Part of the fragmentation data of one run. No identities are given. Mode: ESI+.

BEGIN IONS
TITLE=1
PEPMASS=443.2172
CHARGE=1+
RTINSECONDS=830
184.0748 100
182.0806 55
140.0702 18
210.0910 10
129.0697 9
184.1116 8
168.0815 8
124.0409 8
156.0795 7
215.1276 7
241.0973 7
226.1212 7
140.0324 7
236.1074 7
347.1343 6
130.0622 5
200.1429 5
323.1385 5
157.0880 5
159.0668 5
211.8140 5
182.1186 4
END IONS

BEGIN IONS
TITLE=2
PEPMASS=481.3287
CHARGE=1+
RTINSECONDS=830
481.3281 100
59.0591 15
325.2114 6
355.2233 4
464.2093 4
439.7516 3
463.4148 2
478.4554 2
END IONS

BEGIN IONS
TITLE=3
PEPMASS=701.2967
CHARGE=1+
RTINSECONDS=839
182.0813 100
560.2534 57
208.1109 44
532.2570 17
683.2844 14
210.1293 10
98.0589 10
168.0795 9
140.0719 7
655.2897 6
542.2432 5
665.2753 5
701.2920 5
349.1557 4
99.0442 4
561.2539 4
309.1379 4
354.1704 4
573.2426 3
673.2980 3
351.1850 3
589.2745 3
END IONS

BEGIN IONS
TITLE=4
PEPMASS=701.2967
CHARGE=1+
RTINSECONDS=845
701.2975 100
560.2558 22
683.2858 13
182.0802 12
679.4507 6
208.1098 3
347.7813 3
683.5456 2
649.4332 2
641.2701 2
117.0900 2
679.5312 1
699.0087 1
495.2754 1
560.8333 1
END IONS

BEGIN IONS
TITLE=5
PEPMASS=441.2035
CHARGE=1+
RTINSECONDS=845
197.1348 100
288.1152 97
424.3012 96
181.0984 83
147.0554 82
355.1673 82
389.2859 79
337.1588 67
357.1422 52
164.0784 48
364.3177 39
423.2920 37
438.9869 32
427.0581 31
381.0917 30
348.9029 26
250.7364 25
215.1316 16
360.2044 15
197.1993 10
197.1671 10
337.2480 5
END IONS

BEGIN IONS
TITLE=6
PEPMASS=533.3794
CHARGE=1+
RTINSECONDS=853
533.3826 100
515.3672 41
497.3546 11
403.3121 10
473.6975 8
514.8439 4
261.1427 3
490.4268 2
514.8828 2
403.3434 2
END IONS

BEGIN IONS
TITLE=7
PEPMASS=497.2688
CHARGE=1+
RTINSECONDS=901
497.2668 100
371.1954 11
371.2159 7
429.3314 4
89.0591 3
183.0635 3
409.1974 2
494.8525 1
341.2081 1
456.3128 1
462.2654 1
359.2158 1
271.0947 1
451.2825 1
343.2266 1
430.3343 1
372.0260 1
215.1771 1
372.1061 1
365.2059 1
469.9893 1
END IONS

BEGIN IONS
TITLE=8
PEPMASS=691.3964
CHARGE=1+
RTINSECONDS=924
691.3983 100
123.1154 56
59.0598 46
206.2035 13
617.4972 3
123.1486 2
END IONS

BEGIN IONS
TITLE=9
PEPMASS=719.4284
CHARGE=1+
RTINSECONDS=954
719.4298 100
126.0994 57
95.0473 55
631.4530 42
208.1150 36
702.0930 33
481.1876 32
473.2851 29
100.0414 21
101.0689 20
577.5104 17
126.1146 13
586.7079 7
368.9800 5
END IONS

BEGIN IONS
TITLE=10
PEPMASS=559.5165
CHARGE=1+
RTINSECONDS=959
559.5224 100
59.0606 47
345.3045 23
541.3804 12
440.1029 6
385.3263 5
498.4330 5
557.0521 3
345.3455 2
59.0890 2
345.3863 1
END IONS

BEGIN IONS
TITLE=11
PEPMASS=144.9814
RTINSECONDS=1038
103.9547 100
62.9284 32
144.9807 15
END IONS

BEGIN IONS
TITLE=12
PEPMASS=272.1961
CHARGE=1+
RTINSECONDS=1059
272.1981 100
88.0756 41
185.1287 32
128.1065 17
END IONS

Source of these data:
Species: Aspergillus section Flavi
Acquired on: Agilent Quadrupole Time-of-Flight LC/MS
Run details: medium: Czapek yeast agar (CYA); time: 7 days; material: agar culture plugs; extract: isopropanol:ethyl acetate (1:3) with 1% formic acid
Title: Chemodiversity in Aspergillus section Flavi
